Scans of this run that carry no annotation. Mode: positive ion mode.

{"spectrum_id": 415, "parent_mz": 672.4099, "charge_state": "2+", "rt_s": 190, "ions": [[59.0501,9],[67.0550,12],[69.0343,15],[73.0292,40],[73.0656,13],[81.0342,17],[83.0499,18],[87.0447,129],[89.0604,552],[95.0498,36],[99.0446,25],[107.0706,12],[111.0446,45],[113.0598,22],[117.0914,10],[131.0704,25],[133.0861,330],[137.0595,26],[151.0966,9],[155.0701,28],[157.0865,12],[175.0964,20],[177.1122,88],[195.1232,19],[199.0961,18],[221.1387,10],[239.1488,23],[243.1233,14],[283.1766,17],[287.1481,13],[327.2019,14],[331.1761,13],[375.2009,8],[655.3819,81],[663.8956,678],[672.4089,999]]}

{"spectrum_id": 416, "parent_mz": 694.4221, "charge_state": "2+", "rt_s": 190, "ions": [[67.0552,9],[69.0342,14],[73.0291,42],[73.0656,14],[81.0342,22],[83.0500,16],[87.0447,132],[89.0604,576],[95.0497,38],[99.0446,24],[111.0445,36],[113.0603,24],[131.0706,26],[133.0861,365],[137.0599,24],[151.0968,10],[155.0703,29],[157.0863,8],[175.0968,20],[177.1124,90],[195.1226,22],[199.0969,19],[221.1382,16],[239.1495,22],[243.1233,14],[283.1755,19],[287.1481,16],[327.2029,14],[331.1738,9],[371.2262,9],[375.2000,9],[419.2262,9],[677.3959,71],[685.9089,633],[686.4079,14],[694.4219,999]]}

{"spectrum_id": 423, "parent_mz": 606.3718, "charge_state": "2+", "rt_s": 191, "ions": [[67.0552,15],[69.0344,21],[73.0291,51],[81.0343,26],[83.0498,17],[87.0448,133],[89.0604,523],[95.0496,43],[99.0445,26],[111.0444,55],[113.0599,28],[131.0704,26],[133.0861,330],[137.0597,25],[151.0968,20],[155.0706,35],[175.0966,16],[177.1122,88],[195.1225,26],[199.0962,16],[239.1493,22],[243.1225,20],[283.1731,28],[287.1487,22],[327.2009,17],[331.1740,15],[371.2274,15],[589.3431,186],[597.8566,964],[606.3698,999]]}

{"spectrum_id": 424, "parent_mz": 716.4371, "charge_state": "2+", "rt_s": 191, "ions": [[67.0552,9],[69.0343,16],[73.0292,45],[73.0655,16],[81.0342,17],[83.0499,13],[87.0448,128],[89.0604,610],[95.0497,37],[99.0445,26],[107.0708,10],[109.0652,9],[111.0446,43],[113.0600,23],[131.0704,28],[133.0861,385],[137.0597,24],[151.0966,9],[155.0704,28],[157.0862,11],[175.0969,17],[177.1124,105],[195.1218,16],[199.0967,15],[221.1392,13],[239.1487,21],[243.1225,10],[283.1755,25],[287.1487,12],[327.2017,18],[371.2265,9],[375.2004,10],[463.2523,9],[699.4077,51],[707.9223,539],[716.4356,999]]}

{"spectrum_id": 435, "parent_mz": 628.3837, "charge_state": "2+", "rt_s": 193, "ions": [[67.0551,14],[69.0344,18],[73.0293,52],[73.0656,14],[81.0341,21],[83.0498,19],[87.0447,128],[89.0604,594],[95.0497,49],[99.0448,26],[111.0445,57],[113.0602,26],[131.0708,34],[133.0861,371],[137.0601,30],[151.0968,17],[155.0703,36],[175.0966,17],[177.1122,93],[195.1222,29],[199.0957,20],[221.1385,13],[239.1488,30],[243.1231,23],[283.1756,28],[287.1482,11],[327.1999,16],[331.1738,13],[375.2003,15],[611.3572,184],[619.8696,968],[628.3829,999]]}

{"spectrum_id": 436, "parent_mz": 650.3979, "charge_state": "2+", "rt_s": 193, "ions": [[59.0501,9],[67.0552,9],[69.0344,19],[73.0292,45],[73.0657,10],[81.0342,24],[83.0500,15],[87.0447,126],[89.0604,524],[95.0498,39],[99.0449,27],[107.0713,8],[111.0444,43],[113.0600,26],[125.0604,9],[131.0702,25],[133.0861,335],[137.0597,22],[151.0973,12],[155.0704,31],[157.0861,9],[175.0968,18],[177.1122,89],[195.1228,24],[199.0968,19],[221.1387,8],[239.1490,27],[243.1228,13],[283.1761,20],[287.1492,15],[327.2015,11],[371.2260,8],[375.2015,9],[633.3691,120],[641.8828,773],[650.3956,999]]}

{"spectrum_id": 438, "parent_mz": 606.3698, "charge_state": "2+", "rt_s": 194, "ions": [[69.0342,16],[73.0290,56],[81.0343,27],[83.0498,24],[87.0447,134],[89.0604,558],[95.0498,42],[99.0448,24],[109.0651,12],[111.0445,56],[113.0600,26],[131.0707,29],[133.0861,366],[137.0602,29],[151.0962,14],[155.0703,29],[175.0967,13],[177.1122,94],[195.1234,30],[199.0963,23],[239.1486,30],[243.1219,20],[283.1747,27],[287.1503,25],[300.3152,20],[327.2014,15],[331.1739,15],[375.2000,14],[589.3437,205],[597.8571,999],[606.3698,965]]}

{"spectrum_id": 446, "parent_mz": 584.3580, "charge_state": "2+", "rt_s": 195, "ions": [[55.0551,13],[69.0343,16],[73.0292,50],[73.0656,12],[81.0341,25],[83.0498,19],[87.0447,123],[89.0604,528],[95.0497,45],[99.0447,24],[107.0706,13],[111.0445,57],[113.0600,25],[131.0705,24],[133.0861,322],[137.0603,27],[151.0961,15],[155.0703,34],[157.0857,12],[175.0966,21],[177.1125,101],[195.1234,30],[199.0966,23],[221.1374,15],[239.1484,31],[243.1226,21],[283.1757,20],[287.1485,21],[327.2008,16],[567.3297,244],[575.8436,999],[584.3569,729]]}

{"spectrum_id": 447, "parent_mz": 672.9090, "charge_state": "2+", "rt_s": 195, "ions": [[67.0551,15],[69.0345,16],[73.0292,49],[73.0656,14],[81.0343,25],[83.0499,15],[87.0448,132],[88.0481,10],[89.0604,540],[90.0637,37],[95.0500,31],[99.0448,23],[111.0445,40],[113.0603,27],[117.0912,10],[131.0710,25],[133.0862,340],[134.0896,35],[137.0601,26],[151.0973,10],[155.0703,28],[175.0971,13],[177.1122,85],[178.1155,14],[195.1234,21],[199.0967,17],[221.1386,13],[239.1491,23],[243.1230,10],[283.1768,24],[331.1748,13],[371.2289,10],[655.8840,81],[664.3978,719],[672.9108,999]]}

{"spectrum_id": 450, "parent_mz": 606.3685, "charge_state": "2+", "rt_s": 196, "ions": [[67.0551,20],[69.0343,24],[73.0293,46],[81.0341,24],[83.0496,11],[87.0447,143],[89.0604,645],[95.0497,44],[99.0443,36],[111.0445,59],[113.0599,24],[131.0703,23],[133.0861,404],[137.0598,27],[151.0967,11],[155.0707,36],[175.0962,11],[177.1122,103],[195.1224,38],[199.0963,25],[221.1394,10],[239.1494,37],[243.1219,24],[283.1749,21],[287.1486,10],[331.1733,21],[589.3435,204],[597.8568,991],[606.3696,999]]}

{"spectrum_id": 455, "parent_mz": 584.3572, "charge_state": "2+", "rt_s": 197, "ions": [[73.0292,43],[81.0341,23],[83.0497,22],[87.0448,123],[89.0604,537],[95.0497,45],[99.0444,20],[111.0443,49],[113.0599,25],[131.0701,19],[133.0861,303],[137.0596,26],[151.0967,16],[155.0701,25],[175.0965,16],[177.1124,84],[195.1228,30],[199.0961,25],[239.1483,26],[243.1227,17],[283.1742,18],[287.1483,25],[331.1732,20],[567.3297,213],[575.8434,999],[584.3569,769]]}

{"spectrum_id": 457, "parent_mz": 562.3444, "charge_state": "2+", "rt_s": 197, "ions": [[69.0343,20],[73.0291,39],[81.0341,27],[83.0499,10],[87.0448,110],[89.0604,456],[95.0498,38],[99.0447,27],[111.0445,50],[113.0601,21],[131.0705,21],[133.0862,236],[137.0604,21],[155.0703,34],[177.1125,59],[195.1226,26],[199.0979,11],[239.1489,22],[243.1214,11],[545.3164,401],[553.8307,999],[562.3421,419]]}

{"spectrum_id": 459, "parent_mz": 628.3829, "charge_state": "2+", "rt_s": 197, "ions": [[69.0343,19],[73.0292,49],[73.0654,13],[81.0343,26],[83.0498,19],[87.0447,115],[89.0603,559],[95.0498,38],[99.0444,19],[111.0445,53],[113.0600,30],[131.0703,23],[133.0861,334],[137.0599,20],[151.0969,13],[155.0703,31],[175.0966,22],[177.1120,91],[195.1224,24],[199.0963,20],[221.1384,14],[239.1488,29],[243.1229,18],[283.1747,20],[287.1484,21],[300.3725,11],[327.2003,17],[331.1745,12],[611.3563,192],[619.8696,942],[628.3826,999]]}

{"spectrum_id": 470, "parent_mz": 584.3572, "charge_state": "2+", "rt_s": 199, "ions": [[73.0293,44],[81.0342,27],[83.0499,19],[87.0447,116],[89.0604,525],[95.0494,42],[99.0446,25],[111.0444,53],[113.0599,32],[131.0703,26],[133.0862,312],[137.0596,23],[151.0965,23],[155.0703,34],[175.0970,14],[177.1122,85],[195.1228,38],[199.0964,16],[239.1484,23],[243.1232,26],[283.1740,22],[287.1506,25],[567.3305,242],[575.8433,999],[584.3568,806]]}

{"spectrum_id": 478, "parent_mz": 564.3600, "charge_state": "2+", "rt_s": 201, "ions": [[73.0654,7],[82.5112,6],[86.3679,6],[87.0448,58],[89.0604,598],[131.0706,16],[133.0861,360],[177.1123,72],[547.3329,197],[555.8377,15],[564.3594,999]]}

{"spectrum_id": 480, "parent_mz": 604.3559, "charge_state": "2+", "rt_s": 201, "ions": [[55.0550,20],[69.0343,111],[73.0291,27],[73.0654,5],[77.9406,6],[78.3553,7],[81.0340,17],[83.0498,43],[85.0288,6],[87.0447,168],[89.0604,400],[95.0495,9],[99.0445,119],[107.0714,7],[107.8764,5],[111.0445,70],[113.0599,6],[117.0917,6],[125.0599,26],[129.0550,18],[131.0703,27],[133.0860,250],[137.0599,10],[155.0704,82],[173.0806,24],[175.0962,15],[177.1122,43],[195.1228,9],[199.0962,15],[209.0635,10],[217.1539,6],[243.1223,9],[287.1487,7],[300.3719,18],[587.3279,285],[604.3541,999]]}

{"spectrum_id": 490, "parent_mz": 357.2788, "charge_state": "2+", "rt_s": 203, "ions": [[55.0551,34],[67.0551,77],[79.0549,59],[81.0706,94],[91.0548,66],[93.0705,79],[95.0861,78],[105.0704,80],[107.0860,61],[109.1017,41],[119.0858,65],[121.1014,39],[131.0857,20],[133.1014,36],[135.1169,50],[147.1169,39],[149.1327,38],[161.1328,32],[163.1482,24],[175.1481,31],[181.1223,23],[189.1637,21],[195.1379,33],[201.1636,22],[215.1797,58],[221.1539,41],[229.1951,24],[235.1693,20],[243.2109,30],[247.1695,49],[261.1848,29],[275.2008,32],[321.2581,22],[339.2686,56],[340.2091,24],[357.2789,999]]}

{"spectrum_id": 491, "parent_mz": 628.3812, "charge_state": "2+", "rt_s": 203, "ions": [[69.0342,15],[73.0292,53],[73.0655,16],[81.0340,23],[83.0496,17],[87.0447,140],[89.0604,587],[95.0499,41],[99.0443,22],[111.0443,50],[113.0601,20],[131.0704,23],[133.0861,366],[137.0598,26],[151.0966,15],[155.0700,31],[175.0966,17],[177.1124,72],[195.1226,25],[199.0969,20],[239.1499,34],[243.1225,22],[283.1758,25],[287.1482,23],[331.1761,14],[611.3555,176],[619.8694,868],[628.3827,999]]}

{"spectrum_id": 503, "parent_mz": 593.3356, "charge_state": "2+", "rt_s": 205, "ions": [[55.0552,20],[108.0810,16],[120.0812,31],[121.0886,13],[122.0607,7],[132.0816,8],[134.0972,9],[136.0758,82],[164.0712,11],[180.1022,61],[196.0997,19],[197.1076,33],[208.1125,7],[210.1146,40],[211.1230,200],[212.1310,35],[223.1226,19],[224.1306,43],[225.1387,87],[226.1470,12],[239.1539,24],[269.1286,101],[270.1368,21],[271.1454,11],[283.1437,19],[285.1590,16],[301.1544,45],[303.1719,16],[325.1559,13],[343.1652,187],[344.1731,537],[345.1800,9],[468.2491,148],[469.2574,77],[470.2660,12],[593.3336,999]]}

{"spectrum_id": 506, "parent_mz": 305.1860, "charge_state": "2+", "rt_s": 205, "ions": [[106.0657,15],[107.0733,22],[108.0813,11],[120.0811,185],[121.0889,156],[122.0971,13],[138.0916,12],[162.0913,19],[180.1021,999],[182.1183,19],[245.1654,18],[305.1847,49]]}

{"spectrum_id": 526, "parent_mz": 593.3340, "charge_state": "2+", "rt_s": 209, "ions": [[55.0551,22],[91.0553,8],[108.0812,17],[120.0811,33],[121.0890,17],[136.0758,98],[138.0921,10],[164.0708,14],[180.1020,71],[196.0988,22],[197.1073,38],[198.1155,9],[210.1149,40],[211.1231,226],[212.1309,48],[223.1222,23],[224.1310,50],[225.1386,107],[226.1460,16],[239.1547,24],[265.1342,8],[269.1287,109],[270.1367,22],[271.1447,14],[283.1443,19],[285.1604,23],[301.1553,38],[303.1712,21],[325.1530,8],[343.1652,188],[344.1731,572],[345.1781,8],[468.2491,133],[469.2570,83],[470.2621,13],[593.3335,999]]}

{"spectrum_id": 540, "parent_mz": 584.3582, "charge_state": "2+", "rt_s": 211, "ions": [[73.0293,33],[78.3878,10],[81.0340,23],[83.0500,12],[86.0972,21],[87.0447,113],[89.0603,500],[95.0498,42],[99.0444,14],[111.0443,46],[113.0601,21],[131.0706,24],[133.0861,302],[137.0596,14],[155.0703,27],[177.1128,74],[195.1227,24],[199.0967,10],[239.1485,12],[243.1230,10],[283.1753,13],[300.3132,21],[327.2006,11],[567.3310,210],[575.8429,999],[584.3571,746]]}

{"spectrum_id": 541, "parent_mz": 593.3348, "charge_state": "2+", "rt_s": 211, "ions": [[55.0551,19],[108.0814,16],[120.0809,27],[121.0888,15],[124.0768,8],[132.0815,9],[134.0972,8],[136.0758,85],[164.0705,15],[180.1020,64],[196.0993,16],[197.1072,33],[208.1138,8],[210.1149,33],[211.1231,195],[212.1308,43],[223.1219,17],[224.1304,41],[225.1385,86],[226.1469,11],[239.1536,22],[269.1282,90],[270.1358,19],[271.1438,9],[283.1440,22],[285.1592,17],[301.1545,43],[303.1697,22],[325.1548,10],[343.1652,184],[344.1729,509],[345.1767,11],[468.2487,135],[469.2572,73],[470.2639,10],[593.3331,999]]}

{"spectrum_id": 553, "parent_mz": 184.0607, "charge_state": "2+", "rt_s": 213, "ions": [[65.0394,64],[82.0657,12],[92.0501,45],[104.0496,11],[110.0604,23],[120.0445,34],[122.0238,10],[138.0551,29],[148.0394,447],[166.0500,999],[184.0605,486]]}

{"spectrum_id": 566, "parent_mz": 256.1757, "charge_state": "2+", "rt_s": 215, "ions": [[75.6750,11],[77.9408,10],[78.9216,10],[79.0043,10],[79.0129,13],[82.5521,11],[86.3609,23],[89.0604,546],[94.7650,10],[133.0861,549],[151.0969,48],[177.1123,101],[195.1232,40],[210.1116,11],[238.1483,14],[239.1492,999]]}

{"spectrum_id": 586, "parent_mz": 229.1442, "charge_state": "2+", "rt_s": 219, "ions": [[67.0550,29],[69.0708,69],[70.0660,289],[79.0551,25],[81.0706,40],[84.0816,36],[86.0971,588],[91.0548,47],[93.0705,20],[95.0496,12],[105.0704,56],[109.0650,39],[116.0710,999],[131.0862,22],[133.1015,183],[147.1169,41],[151.1117,163],[155.0707,60],[175.1120,38],[193.1225,163],[211.1330,238]]}

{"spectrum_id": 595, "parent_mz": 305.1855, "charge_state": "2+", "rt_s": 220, "ions": [[55.0551,21],[67.0551,47],[79.0548,14],[91.0549,22],[93.0706,16],[95.0861,23],[106.0657,22],[107.0733,18],[108.0812,60],[120.0810,145],[121.0889,125],[124.0758,37],[126.0916,18],[136.0759,19],[138.0913,55],[162.0913,31],[164.0712,25],[166.0866,105],[168.1020,21],[180.1020,999],[245.1653,66],[287.1383,20],[287.1718,10],[305.1857,238]]}

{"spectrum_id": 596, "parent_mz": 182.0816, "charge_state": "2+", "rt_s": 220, "ions": [[53.0395,27],[67.0552,11],[77.0389,10],[79.0550,12],[91.0549,68],[93.0581,11],[93.0703,46],[95.0502,64],[95.0609,211],[105.0451,36],[108.0815,47],[112.0871,50],[122.0602,15],[122.0969,93],[126.0554,15],[136.0759,498],[140.0704,74],[153.5011,29],[164.0707,999],[164.1184,40],[182.0811,82]]}

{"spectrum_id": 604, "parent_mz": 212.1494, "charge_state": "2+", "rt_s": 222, "ions": [[55.0552,10],[58.0661,100],[59.0499,19],[72.0815,86],[75.1709,12],[77.9473,16],[78.4784,13],[78.4911,11],[78.6515,10],[82.0047,13],[82.0181,12],[85.7524,12],[85.7741,13],[85.7886,12],[86.3710,10],[88.0763,16],[89.0604,582],[90.0921,65],[100.0761,14],[107.0704,63],[121.3979,10],[123.0115,50],[126.0918,17],[133.0861,365],[134.1051,44],[148.1206,11],[151.0968,60],[152.1162,29],[166.1231,21],[168.0696,12],[177.1121,83],[194.1197,51],[195.1228,999]]}

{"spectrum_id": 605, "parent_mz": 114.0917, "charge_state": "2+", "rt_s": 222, "ions": [[55.0551,9],[68.0504,8],[69.0707,62],[70.0660,11],[72.0816,11],[79.0550,68],[96.0814,49],[97.0652,14],[114.0918,999]]}

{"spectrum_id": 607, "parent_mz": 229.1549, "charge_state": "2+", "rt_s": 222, "ions": [[67.0550,18],[69.0707,61],[70.0660,249],[81.0706,26],[84.0814,20],[86.0971,573],[91.0549,25],[95.0497,11],[105.0705,36],[116.0710,999],[133.1013,117],[147.1176,36],[151.1120,93],[155.0706,39],[175.1123,23],[193.1226,113],[211.1327,138],[229.1552,321]]}

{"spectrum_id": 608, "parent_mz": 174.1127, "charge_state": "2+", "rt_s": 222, "ions": [[57.0709,47],[69.0707,60],[72.0452,11],[72.0816,138],[72.3256,11],[75.4111,10],[75.4824,11],[78.7155,10],[78.7213,11],[78.7267,10],[78.7505,17],[78.7587,12],[78.8027,12],[82.2613,10],[85.0657,33],[85.9995,11],[86.0610,12],[86.0717,13],[86.0971,999],[86.1314,15],[90.0556,93],[90.1241,12],[90.1878,10],[99.1311,13],[118.0864,71],[126.0922,19],[128.1072,581],[129.0662,11],[130.8679,10],[132.1021,368],[152.6565,10],[156.1020,127],[174.1128,40]]}

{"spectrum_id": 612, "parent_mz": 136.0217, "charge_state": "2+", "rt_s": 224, "ions": [[91.0547,12],[95.0497,12],[109.0111,82],[136.0218,999]]}

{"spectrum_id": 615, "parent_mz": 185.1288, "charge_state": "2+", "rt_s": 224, "ions": [[55.0551,244],[58.9390,15],[60.0454,14],[69.0345,25],[69.0710,14],[70.0659,20],[72.0816,58],[75.4435,16],[78.7345,16],[78.7574,17],[82.1775,15],[82.2897,15],[83.0863,206],[86.0608,16],[86.0971,112],[86.1917,16],[86.3683,19],[90.1247,15],[96.2330,16],[98.0606,121],[99.2925,15],[109.5494,15],[125.1080,76],[126.0916,999],[130.8972,19],[139.0757,16],[143.1183,54],[144.7011,14],[149.0431,107],[152.6776,15],[165.6667,15],[167.0534,213],[167.1071,26],[168.1022,66],[180.3972,14],[185.1289,591]]}

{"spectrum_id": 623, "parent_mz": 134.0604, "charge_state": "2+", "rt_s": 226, "ions": [[70.7045,5],[78.9313,7],[79.0549,67],[86.2953,6],[86.3698,7],[88.0221,9],[95.0496,8],[105.0339,62],[106.0656,160],[116.0499,6],[134.0603,999]]}

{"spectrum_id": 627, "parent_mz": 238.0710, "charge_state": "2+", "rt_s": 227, "ions": [[68.0503,236],[77.9488,10],[78.7373,10],[79.0550,25],[81.0342,33],[84.0450,198],[96.0451,46],[107.0497,58],[114.0554,220],[120.0811,12],[135.0441,10],[142.0500,999],[164.0707,154],[170.0449,81],[192.0655,84],[192.1015,13],[220.0973,14],[238.0711,162]]}

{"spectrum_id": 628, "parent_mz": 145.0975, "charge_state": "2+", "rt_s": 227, "ions": [[54.1293,23],[69.1435,19],[69.1474,19],[70.0295,24],[70.0659,122],[75.1134,20],[75.1179,17],[75.1500,17],[75.1555,21],[77.9454,17],[78.4010,21],[78.4511,30],[78.4562,30],[81.9213,17],[81.9743,20],[81.9804,34],[81.9858,22],[85.7466,33],[85.7528,33],[86.3671,22],[88.0763,999],[89.7790,17],[89.7857,29],[94.1102,19],[96.2302,20],[98.7539,24],[98.7621,19],[103.7596,23],[109.1463,25],[114.0332,17],[114.0553,22],[121.2583,17],[127.0951,38],[131.8507,17],[145.0977,102],[152.4316,17]]}

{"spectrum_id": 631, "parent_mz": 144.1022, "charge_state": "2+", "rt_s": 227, "ions": [[55.0552,29],[56.0505,21],[58.0660,19],[58.9386,16],[61.0405,16],[69.0342,18],[70.0659,29],[78.7590,15],[78.7668,15],[78.8223,16],[78.8382,22],[78.8902,18],[78.9100,15],[82.0661,25],[82.2315,16],[82.3210,17],[82.3862,17],[83.0864,17],[84.0449,27],[85.9767,16],[86.0080,16],[86.1083,16],[86.2550,19],[94.3911,25],[94.5007,17],[94.5744,16],[98.0606,75],[98.0969,143],[99.0838,17],[104.1936,15],[112.0220,52],[113.0299,451],[126.0373,162],[126.0916,999],[127.0761,51],[144.1021,932]]}

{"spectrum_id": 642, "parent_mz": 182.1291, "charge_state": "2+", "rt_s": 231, "ions": [[58.9407,15],[59.0577,12],[64.4215,14],[68.0504,52],[72.8547,14],[79.3514,14],[79.4481,12],[79.4866,14],[79.5217,15],[82.8845,13],[82.9685,12],[83.0956,15],[86.9153,13],[91.0549,77],[93.0704,26],[94.0661,17],[95.0610,999],[95.2059,16],[105.0457,43],[105.1318,15],[107.8910,19],[108.0816,24],[110.0607,12],[112.0874,289],[122.0608,16],[122.0961,45],[124.9828,12],[136.0759,460],[140.0710,26],[154.0863,16],[154.1644,16],[154.1826,14],[159.0802,13],[164.0706,827],[164.1187,223],[182.1295,897]]}

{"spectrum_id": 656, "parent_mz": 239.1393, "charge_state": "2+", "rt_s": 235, "ions": [[68.0504,26],[69.0708,60],[77.9425,11],[80.0501,35],[84.0451,13],[89.0604,82],[106.0657,44],[107.0609,100],[110.0598,10],[114.0555,16],[119.0607,77],[133.0762,47],[133.0862,52],[142.0500,90],[143.0535,94],[165.0738,11],[175.1231,95],[193.1339,14],[218.8140,11],[221.1286,999],[222.0752,18],[225.0869,142],[239.1388,679]]}

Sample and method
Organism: Homo sapiens
Instrument: Thermo Q Exactive HF hybrid Orbitrap
Material: feces
Clinical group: not peanut allergic (tolerant)
This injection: chromatography: HILIC; SeQuant ZIC-pHILIC (150 x 2.1 mm,5um); allergic infant: Tolerant 8 yrs
Study: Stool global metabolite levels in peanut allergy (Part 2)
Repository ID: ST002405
